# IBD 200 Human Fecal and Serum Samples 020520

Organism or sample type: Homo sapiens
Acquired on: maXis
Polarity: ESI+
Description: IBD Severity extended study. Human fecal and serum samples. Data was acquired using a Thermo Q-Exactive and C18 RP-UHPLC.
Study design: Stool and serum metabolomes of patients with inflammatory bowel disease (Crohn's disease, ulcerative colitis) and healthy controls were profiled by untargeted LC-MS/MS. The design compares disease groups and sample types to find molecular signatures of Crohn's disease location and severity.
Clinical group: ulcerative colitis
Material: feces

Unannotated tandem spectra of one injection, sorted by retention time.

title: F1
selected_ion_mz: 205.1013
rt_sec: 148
mz: [91.0549, 103.0549, 115.0548, 116.0592, 117.0581, 118.0655, 119.0687, 127.0546, 130.0657, 131.0717, 132.0813, 142.0657, 143.0732, 144.0800, 146.0603, 155.0621, 159.0922, 170.0603]
rel: [364, 40, 591, 103, 412, 999, 76, 29, 314, 40, 197, 276, 600, 206, 226, 52, 53, 71]

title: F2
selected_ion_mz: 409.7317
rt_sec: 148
mz: [70.0661, 98.0591, 120.0808, 126.0544, 129.1027, 167.1168, 186.1230, 188.0701, 189.0746, 195.1134, 205.0995, 245.1126, 252.1378, 283.1768, 312.6707, 313.1741, 361.1991, 380.2299]
rel: [707, 326, 230, 630, 344, 201, 292, 723, 191, 369, 189, 576, 136, 999, 155, 383, 241, 427]

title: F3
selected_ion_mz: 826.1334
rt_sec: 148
mz: [188.0711, 189.0731, 204.0867, 205.0970, 206.1015, 622.0296, 623.0318]
rel: [289, 38, 36, 197, 36, 999, 120]

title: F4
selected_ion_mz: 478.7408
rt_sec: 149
mz: [84.0441, 86.0972, 126.0554, 129.1037, 136.0755, 138.0570, 156.0806, 168.0695, 173.1287, 188.0714, 189.0870, 204.0874, 205.0932, 209.0989, 242.1863, 249.1593, 349.1317, 477.2308]
rel: [89, 101, 999, 399, 501, 125, 108, 105, 109, 107, 123, 190, 177, 96, 113, 158, 102, 125]

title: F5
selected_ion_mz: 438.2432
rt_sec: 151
mz: [70.0658, 98.0610, 126.0554, 129.1030, 167.1154, 186.1229, 195.1124, 227.1053, 263.1026, 283.1780, 293.1574, 302.1350, 303.1396, 341.1833, 341.6817, 380.2309, 389.7096, 390.2090]
rel: [999, 510, 694, 501, 310, 224, 292, 169, 96, 496, 112, 743, 108, 719, 339, 375, 518, 260]

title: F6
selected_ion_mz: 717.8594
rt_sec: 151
mz: [126.0551, 138.0550, 204.0885, 206.0928, 221.1096, 262.1230, 283.1803, 284.1256, 409.7239, 410.2259, 567.2943, 607.7892, 608.2927, 608.7944, 616.3055, 624.3517, 714.2877, 716.3520]
rel: [999, 165, 685, 143, 185, 138, 133, 119, 868, 301, 133, 500, 215, 154, 242, 131, 124, 118]

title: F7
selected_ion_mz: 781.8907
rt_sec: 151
mz: [126.0563, 127.0555, 143.0675, 203.0934, 204.0890, 221.0999, 283.1808, 359.0899, 360.0906, 383.1577, 383.2442, 566.3087, 680.3320, 680.8334, 756.8622, 760.3234, 773.3730]
rel: [351, 201, 201, 470, 999, 595, 181, 195, 181, 274, 181, 195, 538, 512, 238, 175, 328]

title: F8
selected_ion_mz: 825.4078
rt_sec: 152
mz: [126.0566, 188.0722, 204.0844, 205.0960, 206.1013, 207.1467, 221.1053, 283.1781, 325.1150, 441.1968, 622.0272, 623.0289, 624.0323, 641.3017, 644.0096, 678.3307, 705.3082, 725.3791]
rel: [34, 122, 62, 307, 56, 31, 21, 24, 29, 24, 999, 66, 39, 24, 53, 28, 30, 21]

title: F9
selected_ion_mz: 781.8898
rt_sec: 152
mz: [126.0558, 143.0704, 168.0656, 204.0850, 221.1013, 283.1740, 384.1499, 509.2659, 526.5078, 672.3211, 680.3296, 680.8372, 681.3397, 764.3298, 773.8613, 778.3614, 779.3803, 780.2231]
rel: [336, 200, 316, 934, 336, 290, 200, 259, 154, 403, 493, 999, 221, 180, 190, 200, 223, 213]

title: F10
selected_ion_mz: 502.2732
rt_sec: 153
mz: [70.0658, 127.0861, 129.1031, 147.0774, 155.0806, 186.1232, 227.1023, 244.1301, 283.1772, 332.1776, 332.6746, 341.1831, 342.1888, 380.2308, 380.7013, 381.2055, 429.2232, 438.2351]
rel: [263, 116, 167, 126, 153, 149, 104, 999, 222, 402, 200, 655, 108, 112, 476, 175, 131, 152]

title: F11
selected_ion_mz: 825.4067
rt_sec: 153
mz: [126.0562, 168.0647, 188.0690, 204.0855, 205.0973, 206.1008, 620.2831, 621.8859, 622.0294, 622.1005, 623.0286, 644.0015, 678.3313, 724.3531, 741.8160, 765.3726, 822.2478, 823.3833]
rel: [72, 64, 294, 119, 446, 101, 49, 48, 999, 51, 268, 47, 60, 100, 59, 54, 49, 80]

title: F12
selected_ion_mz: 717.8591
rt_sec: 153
mz: [126.0545, 204.0886, 221.1121, 279.1369, 359.0899, 409.7225, 410.2261, 502.2538, 509.2809, 553.2664, 607.7939, 608.2930, 616.3234, 616.8143, 635.7884, 708.8348, 715.2992, 715.3470]
rel: [747, 999, 260, 364, 775, 527, 396, 312, 252, 288, 583, 427, 280, 704, 256, 300, 384, 268]

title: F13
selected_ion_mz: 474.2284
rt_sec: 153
mz: [72.0818, 86.0608, 86.0987, 87.0971, 101.0742, 103.0574, 110.0712, 173.0553, 187.1427, 188.0660, 189.0871, 190.0933, 195.0774, 223.0701, 224.0780, 226.0814, 258.1495, 271.1045]
rel: [59, 108, 116, 44, 55, 48, 59, 175, 59, 51, 999, 50, 129, 187, 50, 61, 47, 46]

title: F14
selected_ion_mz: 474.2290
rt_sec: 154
mz: [84.0453, 86.0611, 86.0971, 116.0720, 126.0546, 138.0553, 141.0676, 143.1157, 157.0583, 171.0760, 185.0994, 188.0693, 189.0866, 190.0925, 195.0794, 223.0720, 227.1017, 286.1423]
rel: [45, 291, 168, 58, 159, 68, 40, 41, 40, 44, 55, 40, 999, 102, 59, 286, 81, 47]

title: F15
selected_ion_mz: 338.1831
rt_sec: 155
mz: [70.0665, 110.0717, 116.0708, 120.0810, 129.1001, 130.0649, 146.0587, 162.1005, 166.0868, 178.0700, 188.0584, 191.1131, 229.0970, 232.1082, 235.1081, 236.0731, 236.1168, 302.1071]
rel: [186, 275, 152, 999, 95, 154, 75, 82, 104, 86, 75, 87, 110, 209, 162, 86, 110, 103]

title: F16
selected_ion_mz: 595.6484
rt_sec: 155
mz: [70.0661, 84.0453, 101.0704, 116.0714, 126.0556, 138.0564, 144.0647, 186.0783, 195.1157, 204.0883, 380.2232, 457.8991, 507.2793, 522.2695, 555.6232, 555.9410, 593.2227, 593.3084]
rel: [140, 57, 51, 53, 999, 187, 75, 197, 75, 444, 68, 47, 54, 131, 63, 47, 70, 92]

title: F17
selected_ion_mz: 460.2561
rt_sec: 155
mz: [70.0654, 126.0572, 129.1031, 167.1174, 171.1132, 186.1237, 195.1124, 199.1073, 244.1306, 245.1139, 283.1785, 284.1747, 312.6685, 361.2004, 361.7020, 380.2308, 409.7274, 410.2292]
rel: [441, 213, 183, 137, 999, 147, 193, 228, 113, 149, 225, 122, 168, 424, 151, 451, 239, 197]

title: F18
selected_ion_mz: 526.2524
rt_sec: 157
mz: [70.0658, 126.0551, 189.0865, 204.0837, 217.1180, 231.0983, 286.1398, 287.1381, 299.1445, 329.1602, 341.1762, 374.6718, 383.6808, 384.1797, 418.2100, 432.2018, 432.7016, 499.2200]
rel: [271, 220, 357, 139, 145, 104, 999, 131, 178, 303, 106, 102, 166, 137, 121, 359, 205, 235]

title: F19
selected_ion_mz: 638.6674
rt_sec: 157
mz: [109.0283, 116.0712, 126.0544, 138.0524, 168.0651, 186.0764, 195.1104, 203.1006, 204.0875, 221.1021, 296.1659, 327.1628, 414.1962, 438.2372, 498.2551, 499.2574, 570.9553, 571.2899]
rel: [54, 65, 396, 72, 69, 61, 72, 69, 256, 45, 99, 70, 45, 62, 999, 304, 47, 52]

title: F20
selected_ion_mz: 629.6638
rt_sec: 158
mz: [126.0546, 127.0602, 138.0558, 168.0630, 171.1131, 173.1198, 186.0749, 195.1125, 199.1095, 204.0883, 278.1495, 286.1501, 296.1605, 380.2271, 477.2823, 561.9680, 563.6140, 627.2764]
rel: [999, 77, 134, 80, 796, 66, 75, 96, 452, 704, 98, 64, 123, 89, 76, 57, 98, 66]

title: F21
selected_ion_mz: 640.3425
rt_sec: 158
mz: [70.0653, 84.0440, 98.0607, 126.0544, 138.0543, 144.0687, 186.0775, 195.1139, 203.1048, 204.0876, 296.1601, 297.1643, 327.1657, 401.2050, 438.2327, 480.2497, 498.2583, 499.2576]
rel: [139, 93, 61, 281, 76, 66, 72, 71, 201, 134, 381, 79, 87, 77, 65, 120, 999, 350]

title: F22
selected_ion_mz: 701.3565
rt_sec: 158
mz: [126.0560, 171.1124, 186.0790, 189.0882, 199.1108, 204.0867, 205.0903, 416.1775, 417.1794, 456.2011, 485.2495, 495.2073, 513.2363, 544.2552, 644.0219, 698.3326, 698.8445, 699.3248]
rel: [335, 136, 71, 86, 273, 374, 74, 999, 178, 65, 60, 63, 141, 95, 80, 187, 89, 74]

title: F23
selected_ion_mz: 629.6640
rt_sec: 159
mz: [70.0666, 126.0556, 138.0558, 168.0674, 171.1129, 186.0745, 195.1164, 199.1084, 204.0869, 205.0905, 213.1229, 278.1511, 296.1630, 380.2306, 429.2031, 430.1986, 477.2830, 563.2932]
rel: [155, 974, 209, 93, 531, 203, 130, 446, 999, 103, 109, 93, 120, 100, 102, 158, 119, 95]

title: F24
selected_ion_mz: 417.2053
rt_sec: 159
mz: [70.0658, 86.0617, 86.0969, 110.0717, 116.0701, 127.0486, 129.1012, 132.0662, 134.0623, 144.0654, 145.0631, 171.0764, 171.1507, 173.0593, 197.1276, 206.0891, 226.1234, 240.1348]
rel: [97, 136, 870, 165, 248, 98, 221, 999, 87, 152, 198, 137, 124, 167, 98, 90, 80, 104]

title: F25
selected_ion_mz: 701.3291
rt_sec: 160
mz: [70.0669, 84.0449, 126.0547, 129.1052, 138.0539, 168.0645, 171.1148, 173.0940, 189.0869, 195.1129, 199.1082, 204.0865, 228.0980, 246.1118, 416.1780, 417.1789, 418.1844, 513.2226]
rel: [90, 46, 130, 52, 51, 44, 52, 42, 181, 67, 48, 206, 69, 139, 999, 146, 58, 127]

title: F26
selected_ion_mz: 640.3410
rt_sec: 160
mz: [70.0659, 84.0441, 98.0620, 126.0553, 129.1032, 138.0545, 155.0791, 195.1148, 203.1032, 204.0880, 205.0886, 258.1130, 272.1207, 283.1774, 296.1604, 349.1926, 498.2556, 499.2602]
rel: [295, 96, 229, 999, 99, 193, 101, 227, 124, 372, 86, 97, 99, 93, 196, 99, 527, 144]

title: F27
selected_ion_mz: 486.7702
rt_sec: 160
mz: [70.0666, 126.0550, 127.0879, 129.1011, 147.0765, 155.0817, 156.0843, 187.1075, 195.1162, 244.1299, 245.1168, 252.1311, 283.1772, 349.1851, 361.1956, 380.2285, 409.7247, 477.2831]
rel: [286, 197, 948, 176, 190, 999, 197, 164, 149, 877, 150, 241, 131, 126, 271, 369, 247, 249]

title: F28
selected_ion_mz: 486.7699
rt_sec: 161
mz: [70.0665, 98.0599, 126.0546, 127.0868, 147.0778, 155.0824, 167.1197, 171.1124, 195.1114, 199.1084, 215.1409, 244.1306, 245.1136, 252.1353, 283.1779, 380.2299, 409.7247, 477.2804]
rel: [385, 178, 238, 985, 135, 828, 120, 144, 139, 144, 201, 999, 257, 256, 157, 361, 210, 122]

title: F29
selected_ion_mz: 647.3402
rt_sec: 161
mz: [70.0639, 126.0550, 127.0863, 138.0569, 144.0654, 155.0810, 168.0677, 204.0878, 252.1355, 380.2302, 595.6290, 595.9770, 596.2936, 644.0112, 644.3400, 645.0107, 645.3087, 645.7479]
rel: [106, 999, 334, 164, 155, 651, 147, 585, 186, 97, 198, 97, 112, 333, 95, 97, 106, 136]

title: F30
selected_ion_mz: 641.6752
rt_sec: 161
mz: [84.0447, 126.0562, 127.0872, 143.0710, 155.0840, 156.0789, 168.0641, 186.0764, 186.1215, 204.0877, 216.0935, 438.2291, 498.2614, 499.2629, 503.5940, 567.9589, 573.6342, 628.8043]
rel: [101, 999, 71, 60, 70, 60, 107, 98, 91, 480, 71, 68, 274, 102, 67, 73, 71, 60]
